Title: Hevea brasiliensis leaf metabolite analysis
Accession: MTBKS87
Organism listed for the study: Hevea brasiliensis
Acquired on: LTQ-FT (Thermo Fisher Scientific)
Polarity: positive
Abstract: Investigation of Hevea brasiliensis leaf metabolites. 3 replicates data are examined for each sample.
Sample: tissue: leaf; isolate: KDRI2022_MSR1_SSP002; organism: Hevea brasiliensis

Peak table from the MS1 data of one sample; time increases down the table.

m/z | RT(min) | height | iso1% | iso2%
397.100 | 18.11 | 7.3e3 | - | -
423.181 | 18.11 | 5.7e3 | - | -
248.068 | 18.11 | 5.5e3 | - | -
380.032 | 18.14 | 3.4e4 | - | -
377.042 | 18.14 | 2.4e4 | - | -
392.155 | 18.14 | 2.2e4 | - | -
379.039 | 18.14 | 1.8e4 | - | -
687.211 | 18.14 | 1.4e4 | - | -
350.145 | 18.14 | 1.3e4 | - | -
459.081 | 18.14 | 1.2e4 | - | -
355.091 | 18.14 | 1.1e4 | - | -
491.336 | 18.14 | 8.8e3 | - | -
589.273 | 18.14 | 7.2e3 | - | -
397.107 | 18.14 | 6.1e3 | - | -
304.635 | 18.16 | 6.5e3 | - | -
317.121 | 18.16 | 5.7e3 | - | -
423.184 | 18.21 | 3.0e4 | - | -
413.142 | 18.21 | 1.3e4 | 15 | -
236.184 | 18.21 | 1.1e4 | - | -
408.187 | 18.21 | 7.2e3 | - | -
432.186 | 18.21 | 5.8e3 | - | -
816.987 | 18.21 | 5.5e3 | - | -
271.189 | 18.24 | 8.2e3 | - | -
304.641 | 18.24 | 7.8e3 | - | -
380.032 | 18.29 | 2.9e4 | - | -
927.411 | 18.41 | 6.1e3 | 33 | -
319.134 | 18.44 | 2.9e4 | 13 | -
377.042 | 18.44 | 2.5e4 | - | -
553.310 | 18.44 | 2.1e4 | 24 | -
314.174 | 18.44 | 1.2e4 | - | -
311.995 | 18.44 | 1.2e4 | - | -
342.212 | 18.44 | 1.1e4 | - | -
381.107 | 18.44 | 9.7e3 | - | -
843.456 | 18.44 | 6.7e3 | - | -
751.192 | 18.46 | 1.7e4 | 33 | -
314.178 | 18.46 | 7.9e3 | - | -
387.124 | 18.46 | 6.4e3 | - | -
615.284 | 18.46 | 6.1e3 | - | -
746.236 | 18.49 | 1.9e4 | 38 | -
304.641 | 18.49 | 9.6e3 | - | -
364.160 | 18.49 | 7.3e3 | - | -
249.206 | 18.49 | 6.1e3 | - | -
369.116 | 18.51 | 6.8e3 | - | -
1123.648 | 18.54 | 5.9e3 | - | -
353.084 | 18.63 | 1.2e4 | - | -
415.055 | 18.63 | 8.2e3 | - | -
342.176 | 18.63 | 6.6e3 | - | -
307.994 | 18.73 | 1.2e4 | - | -
379.039 | 18.78 | 1.9e4 | - | -
271.188 | 18.78 | 1.4e4 | - | -
304.641 | 18.78 | 1.0e4 | - | -
304.636 | 18.78 | 7.3e3 | - | -
506.186 | 18.81 | 1.5e4 | - | -
553.596 | 18.81 | 1.1e4 | 54 | -
620.255 | 18.86 | 9.5e3 | - | -
506.187 | 18.88 | 2.0e4 | 21 | -
511.142 | 18.88 | 1.8e4 | 32 | -
379.038 | 18.88 | 1.6e4 | - | -
625.211 | 18.88 | 1.6e4 | 30 | -
309.995 | 18.91 | 6.3e3 | - | -
379.039 | 18.96 | 1.9e4 | - | -
1118.723 | 18.96 | 1.9e4 | - | -
469.354 | 18.96 | 1.8e4 | 35 | -
271.188 | 18.96 | 1.4e4 | 20 | -
553.596 | 18.96 | 1.2e4 | - | -
304.641 | 18.96 | 1.1e4 | - | -
381.036 | 18.96 | 9.0e3 | - | -
814.989 | 18.96 | 8.8e3 | 33 | -
631.263 | 18.96 | 7.5e3 | 37 | -
405.208 | 18.96 | 6.0e3 | 28 | -
266.233 | 18.96 | 5.4e3 | - | -
311.996 | 19.01 | 7.5e3 | - | -
870.385 | 19.01 | 6.2e3 | - | -
304.634 | 19.03 | 8.0e3 | - | -
487.179 | 19.08 | 6.0e3 | - | -
235.183 | 19.11 | 9.7e3 | - | -
405.208 | 19.11 | 6.2e3 | 36 | -
570.326 | 19.11 | 5.6e3 | - | -
470.357 | 19.11 | 5.5e3 | - | -
305.136 | 19.11 | 5.4e3 | - | -
540.947 | 19.21 | 8.7e3 | - | -
595.145 | 19.29 | 1.2e4 | 36 | -
491.336 | 19.29 | 8.2e3 | - | -
304.634 | 19.29 | 7.3e3 | - | -
236.185 | 19.29 | 6.8e3 | - | -
470.357 | 19.29 | 5.4e3 | - | -
379.039 | 19.31 | 1.8e4 | 12 | -
271.188 | 19.31 | 1.2e4 | - | -
307.075 | 19.31 | 5.9e3 | - | -
307.081 | 19.34 | 1.7e4 | 13 | -
271.188 | 19.39 | 1.3e4 | - | -
469.354 | 19.47 | 1.7e4 | - | -
405.208 | 19.47 | 5.8e3 | - | -
627.299 | 19.49 | 1.7e4 | 22 | -
309.998 | 19.54 | 3.5e4 | 15 | 43
271.188 | 19.59 | 1.8e4 | 19 | -
381.036 | 19.59 | 1.0e4 | - | -
304.634 | 19.59 | 8.1e3 | - | -
305.142 | 19.59 | 7.6e3 | - | -
266.233 | 19.59 | 7.3e3 | - | -
392.148 | 19.59 | 7.2e3 | - | -
304.641 | 19.62 | 1.0e4 | - | -
249.206 | 19.62 | 7.0e3 | - | -
470.357 | 19.62 | 6.9e3 | - | -
405.208 | 19.62 | 6.4e3 | - | -
208.039 | 19.62 | 5.5e3 | - | -
811.903 | 19.62 | 5.5e3 | - | -
818.984 | 19.62 | 5.4e3 | - | -
1119.726 | 19.64 | 1.3e4 | - | -
433.147 | 19.64 | 9.1e3 | - | -
610.212 | 19.64 | 5.7e3 | 33 | -
236.184 | 19.67 | 1.1e4 | - | -
566.208 | 19.69 | 2.5e4 | 23 | -
633.134 | 19.69 | 1.3e4 | - | -
271.189 | 19.69 | 1.2e4 | 28 | -
571.142 | 19.69 | 5.4e3 | - | -
377.042 | 19.75 | 2.5e4 | - | -
379.039 | 19.75 | 1.7e4 | 11 | -
541.281 | 19.80 | 5.7e3 | - | -
381.036 | 19.82 | 7.1e3 | - | -
1123.648 | 19.85 | 9.2e3 | - | -
371.168 | 19.90 | 1.0e4 | - | -
428.192 | 19.90 | 8.6e3 | - | -
467.210 | 19.90 | 8.0e3 | - | -
304.635 | 19.90 | 7.9e3 | - | -
553.087 | 19.90 | 7.4e3 | - | -
311.001 | 19.90 | 6.9e3 | - | -
366.212 | 19.90 | 6.9e3 | - | -
379.039 | 19.92 | 2.0e4 | - | -
469.354 | 19.92 | 1.6e4 | - | -
382.171 | 19.92 | 1.1e4 | - | -
491.100 | 19.92 | 7.6e3 | - | -
411.661 | 19.95 | 6.4e3 | - | -
301.615 | 19.97 | 7.8e3 | - | -
381.036 | 19.97 | 5.6e3 | - | -
279.155 | 20.00 | 2.6e4 | - | -
469.134 | 20.00 | 2.4e4 | - | -
284.105 | 20.00 | 1.6e4 | - | -
523.250 | 20.00 | 1.4e4 | - | -
284.108 | 20.00 | 1.2e4 | - | -
492.120 | 20.00 | 1.1e4 | - | -
352.098 | 20.00 | 1.0e4 | - | -
752.239 | 20.00 | 7.1e3 | - | -
285.114 | 20.00 | 6.2e3 | - | -
279.150 | 20.00 | 5.9e3 | - | -
486.145 | 20.00 | 5.7e3 | - | -
491.110 | 20.00 | 5.3e3 | - | -
545.232 | 20.02 | 2.5e4 | 27 | -
607.203 | 20.02 | 2.4e4 | 23 | -
411.663 | 20.02 | 1.9e4 | 30 | -
301.615 | 20.02 | 1.0e4 | - | -
515.166 | 20.02 | 8.9e3 | - | -
843.456 | 20.02 | 8.5e3 | 49 | -
540.277 | 20.02 | 6.3e3 | - | -
346.081 | 20.04 | 1.5e4 | - | -
281.102 | 20.04 | 8.4e3 | - | -
414.069 | 20.04 | 8.0e3 | - | -
892.386 | 20.04 | 6.4e3 | - | -
469.354 | 20.07 | 1.7e4 | - | -
474.174 | 20.07 | 1.4e4 | - | -
271.189 | 20.07 | 1.2e4 | - | -
381.036 | 20.07 | 7.4e3 | - | -
644.217 | 20.07 | 5.3e3 | - | -
527.138 | 20.10 | 1.1e4 | - | -
522.182 | 20.10 | 1.0e4 | - | -
304.641 | 20.10 | 9.7e3 | - | -
595.145 | 20.10 | 9.6e3 | 33 | -
249.206 | 20.10 | 6.5e3 | - | -
466.205 | 20.10 | 6.3e3 | - | -
445.065 | 20.12 | 5.5e3 | - | -
378.140 | 20.14 | 2.3e4 | - | -
483.184 | 20.17 | 1.0e4 | - | -
304.634 | 20.17 | 7.1e3 | - | -
383.085 | 20.17 | 6.3e3 | - | -
311.996 | 20.22 | 9.4e3 | - | -
378.175 | 20.22 | 7.5e3 | - | -
415.198 | 20.25 | 5.4e3 | - | -
378.176 | 20.27 | 1.2e4 | - | -
814.989 | 20.27 | 8.2e3 | 39 | -
379.039 | 20.30 | 1.9e4 | 11 | -
249.206 | 20.30 | 6.6e3 | - | -
388.127 | 20.30 | 5.6e3 | - | -
271.188 | 20.32 | 1.4e4 | 26 | -
355.103 | 20.35 | 8.2e3 | - | -
816.986 | 20.40 | 8.9e3 | 31 | -
625.211 | 20.40 | 8.6e3 | - | -
459.144 | 20.42 | 5.9e3 | - | -
309.004 | 20.42 | 5.5e3 | - | -
620.255 | 20.42 | 5.3e3 | - | -
453.128 | 20.45 | 1.9e4 | - | -
311.995 | 20.45 | 1.3e4 | - | -
386.192 | 20.45 | 9.7e3 | - | -
391.154 | 20.45 | 9.4e3 | - | -
245.092 | 20.45 | 8.3e3 | - | -
266.233 | 20.45 | 5.7e3 | - | -
377.042 | 20.47 | 2.6e4 | - | -
391.147 | 20.47 | 1.2e4 | 19 | -
743.274 | 20.47 | 1.0e4 | - | -
386.199 | 20.47 | 9.1e3 | - | -
540.947 | 20.47 | 8.5e3 | - | -
759.327 | 20.47 | 7.4e3 | - | -
470.357 | 20.47 | 6.8e3 | - | -
361.150 | 20.49 | 5.6e3 | - | -
377.041 | 20.52 | 2.9e4 | - | -
378.176 | 20.52 | 1.5e4 | - | -
453.139 | 20.52 | 1.2e4 | - | -
304.641 | 20.52 | 1.0e4 | - | -
383.121 | 20.52 | 8.8e3 | - | -
304.634 | 20.52 | 8.0e3 | - | -
208.039 | 20.52 | 7.0e3 | - | -
433.147 | 20.52 | 6.2e3 | - | -
305.136 | 20.52 | 6.1e3 | - | -
1124.649 | 20.52 | 5.8e3 | - | -
1126.689 | 20.52 | 5.7e3 | - | -
405.196 | 20.52 | 5.6e3 | - | -
405.208 | 20.54 | 6.0e3 | - | -
818.984 | 20.54 | 5.3e3 | - | -
353.084 | 20.62 | 1.3e4 | 25 | -
433.147 | 20.62 | 9.2e3 | - | -
548.213 | 20.64 | 1.7e4 | 24 | -
307.994 | 20.64 | 1.2e4 | - | -
319.150 | 20.64 | 5.5e3 | - | -
305.142 | 20.64 | 5.4e3 | - | -
353.085 | 20.66 | 2.1e4 | 15 | -
595.145 | 20.66 | 2.1e4 | 48 | -
625.276 | 20.66 | 1.2e4 | 34 | -
540.613 | 20.66 | 9.6e3 | - | -
304.642 | 20.66 | 8.4e3 | - | -
468.148 | 20.66 | 6.7e3 | - | -
579.205 | 20.66 | 5.6e3 | - | -
379.039 | 20.69 | 2.1e4 | - | -
319.150 | 20.69 | 6.1e3 | - | -
377.042 | 20.72 | 2.8e4 | - | -
324.106 | 20.72 | 2.1e4 | - | -
469.354 | 20.72 | 1.8e4 | - | -
302.124 | 20.72 | 1.4e4 | - | -
304.634 | 20.72 | 8.1e3 | - | -
439.121 | 20.72 | 5.8e3 | - | -
631.263 | 20.72 | 5.6e3 | - | -
381.036 | 20.79 | 7.2e3 | - | -
271.189 | 20.82 | 1.2e4 | - | -
236.184 | 20.87 | 1.1e4 | - | -
205.094 | 20.89 | 2.7e4 | 20 | -
408.187 | 20.89 | 2.2e4 | - | -
304.641 | 20.89 | 9.5e3 | - | -
413.138 | 20.89 | 7.9e3 | 23 | -
453.139 | 20.89 | 5.8e3 | - | -
408.175 | 20.89 | 5.5e3 | - | -
205.095 | 20.91 | 3.2e4 | 17 | -
561.172 | 20.91 | 1.3e4 | - | -
413.130 | 20.91 | 1.1e4 | - | -
595.226 | 20.93 | 9.3e3 | 43 | -
657.229 | 20.96 | 3.4e4 | 35 | -
409.187 | 20.96 | 2.5e4 | 25 | -
647.316 | 20.96 | 1.1e4 | - | -
475.121 | 20.96 | 7.2e3 | - | -
409.176 | 20.96 | 5.3e3 | - | -
380.032 | 20.98 | 2.7e4 | - | -
607.265 | 20.98 | 2.1e4 | 29 | -
433.146 | 20.98 | 1.6e4 | - | -
470.166 | 21.00 | 9.7e3 | - | -
615.255 | 21.03 | 1.5e4 | - | -
553.276 | 21.03 | 1.2e4 | - | -
491.336 | 21.03 | 1.1e4 | - | -
843.456 | 21.03 | 1.0e4 | - | -
428.192 | 21.03 | 8.8e3 | - | -
249.206 | 21.03 | 6.1e3 | - | -
433.147 | 21.05 | 3.1e4 | 20 | -
379.039 | 21.05 | 1.9e4 | - | -
443.152 | 21.05 | 8.8e3 | - | -
366.212 | 21.05 | 6.6e3 | - | -
433.134 | 21.05 | 6.2e3 | - | -
405.208 | 21.05 | 5.6e3 | 39 | -
581.212 | 21.11 | 5.7e3 | - | -
304.641 | 21.14 | 9.2e3 | - | -
493.155 | 21.16 | 8.1e3 | - | -
467.188 | 21.19 | 9.0e3 | - | -
462.234 | 21.24 | 1.3e4 | - | -
379.064 | 21.24 | 9.9e3 | - | -
235.183 | 21.24 | 9.7e3 | - | -
405.208 | 21.24 | 5.6e3 | - | -
467.189 | 21.26 | 2.8e4 | 16 | -
379.064 | 21.31 | 1.1e4 | - | -
540.612 | 21.31 | 8.7e3 | - | -
377.042 | 21.34 | 2.9e4 | - | -
379.039 | 21.34 | 2.3e4 | 16 | -
469.354 | 21.34 | 1.9e4 | - | -
756.215 | 21.34 | 1.7e4 | 39 | -
761.170 | 21.34 | 1.4e4 | - | -
570.325 | 21.34 | 7.2e3 | - | -
374.108 | 21.34 | 6.6e3 | - | -
357.082 | 21.34 | 5.9e3 | - | -
739.188 | 21.41 | 2.3e4 | 41 | -
405.207 | 21.41 | 8.3e3 | - | -
382.207 | 21.41 | 7.8e3 | - | -
625.266 | 21.41 | 7.7e3 | - | -
415.199 | 21.41 | 6.3e3 | - | -
405.196 | 21.41 | 5.8e3 | - | -
625.289 | 21.41 | 5.4e3 | - | -
208.039 | 21.43 | 7.0e3 | - | -
387.163 | 21.46 | 9.2e3 | - | -
445.147 | 21.46 | 7.5e3 | - | -
304.634 | 21.46 | 7.5e3 | - | -
405.208 | 21.46 | 6.8e3 | - | -
271.188 | 21.48 | 1.8e4 | - | -
382.207 | 21.48 | 1.1e4 | - | -
304.640 | 21.48 | 1.1e4 | 51 | -
540.947 | 21.48 | 9.9e3 | - | -
459.143 | 21.48 | 8.5e3 | - | -
610.212 | 21.48 | 6.5e3 | - | -
453.128 | 21.50 | 2.4e4 | - | -
311.995 | 21.50 | 1.4e4 | - | -
386.192 | 21.50 | 1.2e4 | - | -
249.206 | 21.50 | 7.6e3 | - | -
1120.730 | 21.50 | 6.2e3 | - | -
759.327 | 21.53 | 1.9e4 | - | -
391.147 | 21.53 | 1.7e4 | 21 | -
391.154 | 21.53 | 1.5e4 | 22 | -
388.149 | 21.53 | 1.2e4 | - | -
386.199 | 21.53 | 1.1e4 | - | -
459.146 | 21.53 | 1.0e4 | - | -
245.092 | 21.53 | 1.0e4 | - | -
521.116 | 21.53 | 5.9e3 | - | -
266.233 | 21.58 | 1.1e4 | - | -
381.036 | 21.58 | 1.1e4 | - | -
311.002 | 21.58 | 9.2e3 | - | -
844.457 | 21.58 | 9.0e3 | - | -
379.039 | 21.60 | 2.2e4 | - | -
304.641 | 21.63 | 1.2e4 | - | -
309.991 | 21.63 | 9.2e3 | - | -
491.336 | 21.63 | 8.1e3 | - | -
470.357 | 21.63 | 7.0e3 | - | -
816.986 | 21.66 | 1.0e4 | - | -
304.634 | 21.68 | 8.5e3 | - | -
379.039 | 21.71 | 2.2e4 | 14 | 39
405.208 | 21.71 | 6.4e3 | - | -
309.004 | 21.71 | 6.0e3 | - | -
505.168 | 21.73 | 2.0e4 | 22 | -
467.189 | 21.73 | 1.2e4 | - | -
500.213 | 21.73 | 1.2e4 | - | -
553.596 | 21.73 | 9.4e3 | - | -
462.234 | 21.73 | 8.8e3 | - | -
304.641 | 21.75 | 1.0e4 | 63 | -
271.189 | 21.75 | 1.0e4 | - | -
498.179 | 21.78 | 5.9e3 | - | -
304.639 | 21.80 | 1.0e4 | - | -
309.999 | 21.83 | 3.5e4 | - | -
610.275 | 21.83 | 1.7e4 | - | -
377.042 | 21.85 | 3.4e4 | - | -
379.038 | 21.85 | 2.0e4 | - | -
469.354 | 21.85 | 1.9e4 | - | -
453.139 | 21.85 | 1.1e4 | - | -
304.634 | 21.85 | 9.1e3 | - | -
370.591 | 21.85 | 8.5e3 | 76 | -
445.147 | 21.88 | 1.3e4 | - | -
323.074 | 21.90 | 8.0e3 | - | -
370.592 | 21.93 | 1.9e4 | 36 | -
289.575 | 21.93 | 1.2e4 | 21 | -
1187.425 | 21.93 | 6.0e3 | 83 | -
513.158 | 21.95 | 9.3e3 | - | -
601.108 | 21.95 | 8.0e3 | 24 | -
508.203 | 21.95 | 8.0e3 | - | -
704.129 | 21.95 | 7.9e3 | - | -
1174.320 | 21.95 | 6.0e3 | - | -
379.039 | 21.98 | 2.3e4 | - | -
289.569 | 21.98 | 8.7e3 | - | -
663.102 | 21.98 | 7.6e3 | - | -
669.119 | 21.98 | 5.7e3 | - | -
289.577 | 22.01 | 8.0e3 | 30 | -
811.403 | 22.06 | 1.5e4 | - | -
1124.649 | 22.06 | 6.3e3 | - | -
405.459 | 22.06 | 6.2e3 | - | -
739.188 | 22.08 | 1.7e4 | 30 | -
385.147 | 22.08 | 7.8e3 | - | -
379.064 | 22.08 | 6.9e3 | - | -
480.208 | 22.13 | 3.1e4 | 15 | -
304.641 | 22.13 | 1.2e4 | - | -
460.277 | 22.13 | 1.1e4 | - | -
761.170 | 22.13 | 8.8e3 | - | -
485.157 | 22.13 | 6.6e3 | - | -
382.029 | 22.13 | 6.4e3 | - | -
379.029 | 22.13 | 6.4e3 | - | -
480.192 | 22.13 | 6.3e3 | - | -
485.147 | 22.15 | 6.0e3 | - | -
236.184 | 22.18 | 1.2e4 | - | -
377.042 | 22.20 | 2.9e4 | - | -
457.241 | 22.20 | 1.9e4 | - | -
452.286 | 22.20 | 1.5e4 | - | -
470.357 | 22.20 | 8.4e3 | - | -
811.906 | 22.20 | 8.0e3 | - | -
342.175 | 22.20 | 6.3e3 | - | -
405.208 | 22.20 | 5.9e3 | - | -
249.206 | 22.23 | 6.3e3 | - | -
481.168 | 22.23 | 5.4e3 | - | -
342.176 | 22.25 | 1.7e4 | - | -
305.142 | 22.25 | 6.5e3 | - | -
208.039 | 22.25 | 6.0e3 | - | -
347.131 | 22.28 | 1.6e4 | - | -
476.213 | 22.28 | 6.3e3 | - | -
304.139 | 22.28 | 6.0e3 | - | -
